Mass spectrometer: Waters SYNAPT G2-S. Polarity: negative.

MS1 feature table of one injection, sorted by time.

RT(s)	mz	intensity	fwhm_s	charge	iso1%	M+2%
591	798.720	4.2e2	36	-	-	-
591	376.904	4.2e2	45	-	-	-
591	510.877	3.6e2	96	-	-	-
591	816.775	2.4e2	28	-	-	-
591	406.850	1.8e2	23	-	-	-
596	306.822	1.2e3	60	-	-	-
596	222.840	1.0e3	48	-	-	-
596	562.806	6.4e2	68	-	-	-
596	145.924	6.2e2	87	-	-	-
596	290.858	5.3e2	68	-	-	-
596	184.916	5.2e2	61	-	-	-
596	746.781	4.6e2	43	-	-	-
596	630.793	4.4e2	89	-	-	-
596	528.851	2.7e2	35	-	-	-
596	296.889	2.5e2	32	-	-	-
599	442.892	5.8e2	84	-	-	-
599	374.811	5.6e2	36	-	-	-
599	662.826	5.3e2	43	-	-	-
599	142.928	5.1e2	53	-	-	-
599	239.835	4.9e2	36	-	-	-
599	612.810	4.6e2	44	-	-	-
599	714.755	4.2e2	25	-	-	-
599	407.184	4.1e2	84	-	-	-
599	680.799	3.9e2	28	-	-	-
599	275.884	3.3e2	84	-	-	-
599	385.937	3.2e2	40	-	-	-
599	322.797	2.7e2	33	-	-	-
599	526.761	2.5e2	56	-	-	-
599	458.770	2.4e2	35	-	-	-
599	814.696	2.0e2	28	-	-	-
599	500.761	1.8e2	20	-	-	-
603	431.190	1.4e3	52	-	-	-
603	358.844	8.6e2	68	-	-	-
603	688.829	8.3e2	41	-	-	-
603	494.819	6.5e2	71	-	-	-
603	646.765	4.8e2	84	-	-	-
603	442.803	4.7e2	48	-	-	-
603	730.718	4.4e2	45	-	-	-
603	798.708	3.8e2	92	-	-	-
603	584.792	3.7e2	56	-	-	-
603	272.882	3.6e2	36	-	-	-
603	307.157	2.5e2	28	-	-	-
603	202.858	2.5e2	69	-	-	-
603	544.819	2.5e2	53	-	-	-
603	736.758	2.2e2	25	-	-	-
603	400.827	1.9e2	31	-	-	-
608	240.928	4.8e2	92	-	-	-
608	198.864	3.1e2	109	-	-	-
608	307.821	2.7e2	48	-	-	-
608	502.843	2.1e2	41	-	-	-
608	804.725	2.1e2	25	-	-	-
608	537.885	2.0e2	32	-	-	-
608	468.816	2.0e2	48	-	-	-
608	654.789	1.9e2	31	-	-	-
611	307.193	8.9e2	44	1	28	-
611	244.974	6.0e2	45	-	-	-
611	100.925	2.0e2	64	-	-	-
616	594.743	3.2e2	28	-	-	-
616	132.900	1.9e2	44	-	-	-
616	338.866	1.9e2	31	-	-	-
616	485.871	1.6e2	40	-	-	-
619	312.835	5.2e2	64	-	-	-
619	201.858	4.3e2	73	-	-	-
619	238.814	3.2e2	60	-	-	-
619	236.841	2.7e2	36	-	-	-
619	814.681	2.4e2	77	-	-	-
619	179.056	2.2e2	59	-	-	-
619	724.869	1.9e2	23	-	-	-
619	689.831	1.9e2	81	-	-	-
619	621.847	1.8e2	48	-	-	-
624	337.204	1.1e3	36	-	-	-
624	342.873	1.1e3	48	-	-	-
624	128.929	6.2e2	112	-	-	-
624	348.883	4.6e2	40	-	-	-
624	102.932	4.0e2	64	-	-	-
624	254.906	3.3e2	36	-	-	-
624	390.783	2.6e2	64	-	-	-
624	478.851	1.7e2	40	-	-	-
624	322.795	1.7e2	41	-	-	-
624	298.886	1.6e2	28	-	-	-
624	228.899	1.5e2	25	-	-	-
627	212.910	6.7e2	88	-	-	-
627	280.898	5.7e2	31	-	-	-
627	848.725	2.8e2	31	-	-	-
627	125.929	2.2e2	100	-	-	-
627	312.169	1.7e2	36	-	-	-
627	375.807	1.4e2	43	-	-	-
631	678.806	4.2e2	59	-	-	-
631	141.924	4.2e2	76	-	-	-
631	830.744	4.1e2	140	-	-	-
631	236.960	3.6e2	60	-	-	-
631	328.903	2.2e2	20	-	-	-
631	668.751	1.8e2	56	-	-	-
631	360.975	1.2e2	28	-	-	-
636	416.869	3.7e2	72	-	-	-
636	782.747	3.0e2	44	-	-	-
636	594.749	2.9e2	33	-	-	-
636	279.162	2.6e2	69	-	-	-
636	296.872	2.5e2	71	-	-	-
636	510.795	2.4e2	40	-	-	-
639	213.015	7.0e2	51	-	-	-
639	756.813	6.2e2	68	-	-	-
639	500.847	4.6e2	23	-	-	-
639	626.784	4.5e2	68	-	-	-
639	730.730	2.9e2	53	-	-	-
639	746.701	2.8e2	36	-	-	-
639	114.990	2.2e2	20	-	-	-
639	789.773	2.2e2	20	-	-	-
639	614.814	1.9e2	20	-	-	-
639	137.024	1.4e2	28	-	-	-
644	333.134	1.0e3	25	-	-	-
644	432.846	2.9e2	68	-	-	-
644	706.799	2.6e2	92	-	-	-
644	246.038	2.6e2	132	-	-	-
644	642.766	2.4e2	36	-	-	-
644	364.858	2.1e2	104	-	-	-
644	732.812	1.8e2	31	-	-	-
644	754.722	1.4e2	44	-	-	-
647	333.924	3.0e2	40	-	-	-
652	365.139	4.7e2	31	-	-	-
652	782.733	3.6e2	84	-	-	-
652	432.862	1.9e2	31	-	-	-
652	195.065	1.7e2	128	-	-	-
655	748.781	3.3e2	92	-	-	-
655	181.977	2.4e2	28	-	-	-
655	408.847	2.3e2	36	-	-	-
655	838.685	1.6e2	43	-	-	-
659	101.934	9.4e2	48	-	-	-
659	806.738	4.0e2	72	-	-	-
659	356.157	3.4e2	56	-	-	-
659	584.809	3.2e2	28	-	-	-
659	832.748	3.1e2	104	-	-	-
659	830.759	2.1e2	48	-	-	-
659	228.902	1.8e2	59	-	-	-
659	102.937	1.7e2	28	-	-	-
659	605.876	1.7e2	52	-	-	-
663	738.747	3.1e2	92	-	-	-
663	172.991	2.8e2	61	-	-	-
663	758.823	2.0e2	33	-	-	-
663	612.817	2.0e2	28	-	-	-
663	600.786	1.9e2	40	-	-	-
663	794.714	1.9e2	43	-	-	-
667	736.755	5.3e2	20	-	-	-
667	244.976	3.2e2	115	-	-	-
667	460.864	2.9e2	72	-	-	-
667	350.892	2.6e2	36	-	-	-
667	299.148	2.3e2	41	-	-	-
667	233.973	2.3e2	31	-	-	-
667	328.810	2.1e2	91	-	-	-
672	474.843	2.6e2	48	-	-	-
672	266.935	2.0e2	44	-	-	-
672	510.786	2.0e2	28	-	-	-
672	578.866	1.5e2	52	-	-	-
672	673.853	1.4e2	23	-	-	-
675	325.180	3.8e2	31	-	-	-
675	239.066	2.4e2	36	-	-	-
675	256.902	2.3e2	61	-	-	-
675	841.781	1.9e2	31	-	-	-
680	814.773	3.6e2	52	-	-	-
680	778.725	2.9e2	36	-	-	-
680	656.883	2.9e2	76	-	-	-
680	213.037	2.7e2	176	-	-	-
680	780.732	2.4e2	108	-	-	-
680	848.755	2.2e2	51	-	-	-
680	212.003	2.0e2	61	-	-	-
680	576.773	1.5e2	44	-	-	-
683	409.311	2.7e2	108	-	-	-
683	596.839	1.6e2	67	-	-	-
683	183.006	1.5e2	31	-	-	-
687	842.766	2.5e2	67	-	-	-
687	187.096	2.3e2	48	-	-	-
687	353.198	2.3e2	51	-	-	-
687	831.748	2.0e2	87	-	-	-
687	172.958	1.7e2	56	-	-	-
687	491.356	1.3e2	52	-	-	-
687	494.814	1.1e2	20	-	-	-
691	668.759	5.0e2	31	-	-	-
691	271.063	3.1e2	51	-	-	-
691	360.972	1.8e2	76	-	-	-
691	606.866	1.5e2	44	-	-	-
691	518.819	1.3e2	28	-	-	-
695	544.825	2.6e2	104	-	-	-
695	812.682	2.1e2	28	-	-	-
700	254.904	4.7e2	84	-	-	-
700	792.763	1.9e2	76	-	-	-
700	236.960	1.6e2	16	-	-	-
703	157.012	7.5e2	108	-	-	-
703	237.944	4.0e2	56	-	-	-
703	149.994	2.6e2	28	-	-	-
703	798.799	2.1e2	107	-	-	-
703	340.863	2.1e2	95	-	-	-
703	294.182	1.9e2	79	-	-	-
708	644.762	3.0e2	120	-	-	-
708	621.845	2.1e2	28	-	-	-
711	209.080	4.6e2	40	-	-	-
711	220.954	3.4e2	132	-	-	-
711	841.705	2.7e2	48	-	-	-
711	553.871	1.9e2	56	-	-	-
711	782.741	1.5e2	52	-	-	-
715	418.882	3.7e2	36	-	-	-
